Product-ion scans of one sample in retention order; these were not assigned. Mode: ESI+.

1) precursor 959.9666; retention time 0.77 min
Mass,height %
169.0824,5.83
287.9678,7.32
320.3682,8.14
433.9459,7.32
647.8437,6.51
649.8055,6.24
818.1849,5.97
849.7421,9.23
957.9999,6.65
959.9667,100.00

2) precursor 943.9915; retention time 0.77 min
Mass,height %
165.0515,14.95
207.0645,10.83
334.9465,10.57
402.7978,10.05
404.2851,10.31
702.9468,13.66
737.2037,10.05
845.6454,12.12
926.9981,19.34
943.9954,100.00

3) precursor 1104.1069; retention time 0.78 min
Mass,height %
181.0863,23.78
183.1002,100.00
184.1076,16.49
186.0884,15.67
646.0770,12.71
839.7987,12.98
944.0212,20.00
946.5143,13.24
975.9458,13.24
1053.4589,17.83

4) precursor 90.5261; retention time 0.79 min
Mass,height %
78.8927,27.44
79.0169,50.24
81.5235,24.18
88.0238,100.00
88.3490,6.98
90.5261,30.69

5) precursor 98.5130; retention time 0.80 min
Mass,height %
78.0061,27.81
79.0175,42.24
84.9588,22.46
87.0067,49.73
88.0231,100.00

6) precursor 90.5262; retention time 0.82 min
Mass,height %
79.0166,100.00
81.5180,37.77
88.0237,51.03

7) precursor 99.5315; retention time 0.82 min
Mass,height %
88.0218,100.00
89.0011,96.98
91.0176,84.84
96.0076,86.35

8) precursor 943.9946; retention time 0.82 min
Mass,height %
183.0948,18.73
339.0377,20.97
380.4485,28.47
442.4897,15.36
514.3701,21.35
755.0163,17.60
775.2081,16.86
821.2545,14.61
940.9854,16.86
943.9901,100.00

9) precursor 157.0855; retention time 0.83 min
Mass,height %
99.0480,42.38
99.0797,40.67
116.9973,56.79
117.0447,55.08
125.0000,53.37
128.0219,47.46
144.0454,48.32
146.0396,49.15
148.9739,44.07
157.0844,100.00

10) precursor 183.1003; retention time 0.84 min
Mass,height %
93.0701,23.50
97.9691,25.81
99.0431,15.44
113.9650,12.45
115.9834,12.67
127.9731,14.98
141.9593,40.77
159.9749,34.33
180.0189,15.44
183.0986,100.00

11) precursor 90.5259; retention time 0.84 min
Mass,height %
79.0168,100.00
88.0238,45.24
88.5210,29.61

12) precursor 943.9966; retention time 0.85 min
Mass,height %
200.1606,17.93
264.9929,16.31
333.7594,13.32
341.2436,15.49
368.4028,13.32
657.9568,13.59
715.5702,16.03
930.6777,13.85
941.4370,13.59
943.9880,100.00

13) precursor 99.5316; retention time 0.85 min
Mass,height %
88.0223,100.00
98.0030,23.00

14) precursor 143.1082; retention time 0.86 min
Mass,height %
84.9585,35.84
85.0630,28.34
97.0674,27.81
98.9628,31.01
100.1225,32.08
116.9736,33.15
125.0623,30.49
125.0976,40.65
126.1029,34.23
143.1059,100.00

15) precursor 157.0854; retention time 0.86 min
Mass,height %
99.0460,43.65
101.0566,45.78
106.9933,45.78
112.0850,78.17
124.9732,33.11
124.9999,34.50
132.9711,34.50
134.0404,40.84
139.0776,33.81
157.0839,100.00

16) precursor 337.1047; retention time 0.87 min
Mass,height %
83.0235,43.65
155.1433,40.84
166.0191,42.26
197.0474,45.78
205.0728,36.62
222.1228,37.33
233.0173,46.48
247.0139,52.10
293.1337,40.14
337.1038,100.00

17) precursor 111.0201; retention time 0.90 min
Mass,height %
88.0069,49.19
88.0218,100.00
91.0271,47.58
97.0321,55.66
100.0170,24.19
102.0353,49.19

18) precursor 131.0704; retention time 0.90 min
Mass,height %
84.9587,85.25
85.0248,85.25
86.0943,88.56
88.0004,100.00
111.0181,96.69
111.0390,98.34
113.0584,88.56
113.9658,78.71
115.9728,78.71
117.0576,72.12

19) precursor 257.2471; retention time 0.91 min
Mass,height %
139.0472,95.99
139.1270,62.70
146.0252,100.00
171.0026,70.68
181.0807,74.69
187.0341,72.03
192.0123,64.01
196.1350,76.00
221.1126,61.34
239.0468,74.69

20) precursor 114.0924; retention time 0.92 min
Mass,height %
82.8749,12.04
85.0670,23.35
86.0611,11.32
96.9930,45.63
97.0224,21.90
114.0911,100.00

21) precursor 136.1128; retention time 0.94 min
Mass,height %
86.9607,28.56
95.0486,18.37
109.0660,20.41
121.0948,23.97
136.1132,100.00

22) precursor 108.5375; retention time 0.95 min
Mass,height %
99.0579,19.12
100.0090,100.00
100.1225,17.65
104.1307,8.83
106.0341,95.61

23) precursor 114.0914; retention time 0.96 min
Mass,height %
86.0648,14.70
93.0011,8.95
97.0655,20.76
114.0929,100.00

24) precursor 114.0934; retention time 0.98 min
Mass,height %
87.0666,13.18
97.0651,11.87
97.9913,8.13
114.0916,100.00

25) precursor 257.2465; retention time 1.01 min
Mass,height %
88.8941,35.52
109.0931,39.48
153.1322,33.54
195.1024,36.18
201.1841,33.54
223.0939,46.04
226.8671,32.89
228.0948,34.20
238.9269,36.84
257.2473,100.00

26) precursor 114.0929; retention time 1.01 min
Mass,height %
81.0175,16.88
86.0590,9.83
95.0118,9.07
96.0798,12.09
97.0243,15.61
102.0133,6.05
114.0923,100.00

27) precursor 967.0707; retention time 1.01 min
Mass,height %
228.1255,17.14
250.9142,18.26
259.9344,20.79
304.9171,14.33
389.3195,17.42
525.9426,14.61
595.0225,13.21
789.9919,12.65
922.0077,100.00
924.0091,17.42

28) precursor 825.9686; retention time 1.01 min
Mass,height %
239.1392,59.78
263.9025,100.00
274.0399,57.93
284.9135,47.64
291.0727,44.85
460.0172,55.10
467.9322,45.80
570.5118,58.88
581.9295,56.99
693.9304,51.37

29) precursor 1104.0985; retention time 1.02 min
Mass,height %
152.0750,23.36
181.0781,34.01
183.0997,100.00
184.1027,23.77
185.0417,22.55
185.1067,22.95
340.9535,20.08
416.9513,24.18
540.9245,20.50
944.0219,28.27

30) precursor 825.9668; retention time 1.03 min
Mass,height %
245.9050,18.75
261.9018,18.43
560.5305,17.81
579.9317,17.50
582.0688,21.88
668.0630,17.19
728.7865,17.19
822.0107,19.69
823.0071,19.69
825.9647,100.00

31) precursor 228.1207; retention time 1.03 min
Mass,height %
105.9318,63.33
123.1181,75.54
124.9549,74.46
149.0567,65.58
149.0980,68.90
174.1846,65.58
185.0092,72.22
186.9606,100.00
193.1254,65.58
209.0594,66.65

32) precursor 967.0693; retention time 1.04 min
Mass,height %
408.9036,18.68
453.9632,24.90
502.8625,19.85
770.0088,20.24
789.9824,21.40
873.9877,19.85
922.0095,100.00
922.9827,51.37
923.0269,22.96
924.0036,19.46

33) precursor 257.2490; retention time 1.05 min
Mass,height %
89.0593,31.23
95.0816,30.15
187.1757,30.15
191.0428,32.81
198.0490,33.33
219.2168,29.10
223.1712,34.40
239.1577,35.45
247.0078,41.80
257.2480,100.00

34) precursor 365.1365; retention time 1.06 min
Mass,height %
82.0274,35.42
149.0250,40.58
165.0973,30.86
183.0993,30.30
251.1318,30.86
256.9844,40.58
267.9886,29.15
271.1254,33.15
337.0327,29.15
365.1378,100.00

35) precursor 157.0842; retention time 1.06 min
Mass,height %
97.9912,16.89
110.0702,29.69
116.9759,17.81
123.0165,29.69
129.0215,24.21
138.9722,33.79
139.0379,24.21
141.0847,22.83
154.9997,35.16
157.0866,100.00

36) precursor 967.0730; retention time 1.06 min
Mass,height %
515.9243,25.10
515.9695,24.68
534.9331,35.16
655.5093,26.37
771.3843,26.78
789.9868,34.30
790.9694,25.51
842.8646,26.78
922.0153,100.00
923.0114,28.03

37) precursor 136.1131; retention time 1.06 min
Mass,height %
90.0632,31.88
104.0333,46.24
107.0861,36.25
117.9876,41.87
118.9316,31.88
121.0905,31.25
123.1203,20.00
136.1136,100.00

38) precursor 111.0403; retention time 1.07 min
Mass,height %
87.0062,65.28
88.0051,65.28
88.0219,65.28
97.0067,69.43
98.9748,100.00
99.0145,94.43
100.0147,93.07
100.0369,77.78
102.0334,63.87
109.0121,88.87

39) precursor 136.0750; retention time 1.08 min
Mass,height %
90.0613,7.70
97.9951,20.52
127.0353,32.05
136.0732,100.00

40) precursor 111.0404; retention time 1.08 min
Mass,height %
88.0032,84.23
91.0252,80.27
93.9169,81.59
97.0283,100.00
98.0070,80.27
99.0198,85.55
100.0121,92.09
100.0309,82.91
109.0203,71.04
111.0438,93.41

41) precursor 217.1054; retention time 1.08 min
Mass,height %
99.0441,40.92
111.0810,48.49
112.1091,40.92
182.7826,41.67
183.0195,49.24
183.0979,43.19
193.1225,51.51
195.0505,56.05
211.0813,44.70
217.1035,100.00

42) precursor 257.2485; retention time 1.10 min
Mass,height %
103.0774,29.57
137.0922,24.41
153.0582,26.29
158.9769,25.34
163.0756,21.59
172.0399,27.22
207.0527,22.07
233.9936,31.93
241.1067,23.47
257.2451,100.00

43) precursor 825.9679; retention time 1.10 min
Mass,height %
183.0975,9.48
245.8906,9.48
293.9215,12.26
335.9133,16.21
476.8976,10.67
496.5183,15.81
561.9231,13.05
576.9900,11.66
581.9306,21.34
825.9657,100.00

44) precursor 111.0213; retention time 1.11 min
Mass,height %
87.0056,95.70
88.0256,100.00
97.0321,81.45
98.0326,82.86
99.0129,92.87
99.0421,32.86
99.0718,35.72
100.0190,89.99
102.0374,91.41
109.0411,84.28

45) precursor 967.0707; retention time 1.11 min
Mass,height %
211.1305,16.28
511.9222,17.83
553.0821,13.95
650.9640,15.50
657.9593,11.63
706.7869,12.40
777.2821,11.88
790.0018,17.57
922.0073,100.00
923.0126,17.05

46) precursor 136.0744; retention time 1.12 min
Mass,height %
89.0612,19.85
96.0251,28.32
99.9732,21.69
122.0120,15.81
122.0933,18.38
136.0723,100.00

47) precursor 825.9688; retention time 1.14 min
Mass,height %
223.0879,30.57
264.8909,21.03
319.9377,24.60
438.9386,24.21
470.8971,23.01
471.0569,21.42
605.5203,21.03
621.0798,22.22
689.9153,25.39
825.9657,100.00

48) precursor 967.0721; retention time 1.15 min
Mass,height %
193.0838,17.40
281.0188,18.05
451.0249,17.72
686.8033,19.07
703.3889,16.72
715.5387,17.05
739.8147,16.72
789.9900,31.10
922.0181,100.00
924.0192,22.41

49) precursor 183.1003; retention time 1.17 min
Mass,height %
97.9676,24.26
125.0578,10.68
137.0914,6.99
141.9588,41.72
156.1165,6.79
156.1414,6.99
158.9767,6.99
159.9685,26.15
167.0077,6.79
183.0989,100.00

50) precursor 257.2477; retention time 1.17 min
Mass,height %
89.0592,22.91
97.1007,34.38
143.0986,29.17
163.0756,28.64
199.0948,47.39
215.0085,33.33
221.0651,33.33
235.0937,26.56
239.1297,27.61
257.2485,100.00

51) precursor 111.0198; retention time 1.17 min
Mass,height %
77.9954,51.22
79.0146,48.78
87.0071,74.41
90.0084,100.00
99.0163,74.41
100.0154,98.78
100.0328,59.77

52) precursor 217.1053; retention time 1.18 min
Mass,height %
97.1066,30.74
123.1157,40.23
125.0956,36.87
141.0727,31.27
154.9995,34.64
180.9493,35.74
183.0489,31.84
183.1022,31.84
199.1060,37.99
217.1055,100.00

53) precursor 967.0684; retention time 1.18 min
Mass,height %
237.9410,16.93
255.0289,19.75
452.9455,18.81
610.9286,19.12
684.3640,17.55
701.0942,19.75
714.4418,19.43
789.9807,24.13
922.0129,100.00
923.0212,52.98

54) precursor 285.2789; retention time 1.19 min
Mass,height %
95.0873,45.29
108.0892,47.00
153.1591,45.29
169.1234,50.44
193.0366,47.85
199.1678,46.14
208.0732,52.15
243.2280,44.43
260.9811,44.43
285.2802,100.00

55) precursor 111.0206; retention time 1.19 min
Mass,height %
79.0199,60.31
88.0226,95.59
90.9056,29.41
91.0252,100.00
98.0108,16.18
99.0123,75.02
100.0129,83.85

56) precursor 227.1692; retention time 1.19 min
Mass,height %
113.1291,59.28
117.9831,76.86
162.9866,69.43
167.1389,57.42
169.0173,59.28
178.0324,61.13
184.9907,100.00
187.9548,59.28
209.1454,92.58
209.1713,87.94

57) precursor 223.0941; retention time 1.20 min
Mass,height %
97.9698,55.66
113.9625,51.32
141.9550,100.00
182.9941,65.23
188.1324,65.23
201.0597,59.13
207.1168,50.44
213.0635,54.79
213.1129,55.66
223.0922,86.96

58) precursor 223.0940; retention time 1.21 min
Mass,height %
97.9665,21.74
141.9554,23.91
149.0225,20.29
159.9696,23.91
175.9989,20.65
180.0724,23.91
181.1316,20.29
181.9226,20.29
200.0396,23.19
223.0932,100.00

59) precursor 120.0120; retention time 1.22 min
Mass,height %
84.9605,43.63
97.9951,32.74
100.0369,39.99
109.0390,31.52
115.1299,27.88
120.0103,100.00

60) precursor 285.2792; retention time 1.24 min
Mass,height %
163.1468,41.21
172.0321,36.96
208.2054,37.57
226.2260,36.35
232.1250,35.77
243.2297,35.77
261.0295,36.35
261.2418,37.57
262.9656,35.77
285.2776,100.00

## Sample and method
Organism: Homo sapiens
Mass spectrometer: maXis
Extract: ethanol-water (1:1)
Time: 4 months after first collection (Time2)
Material: phone surface swab
Method: maXis Impact, ESI positive
Dataset: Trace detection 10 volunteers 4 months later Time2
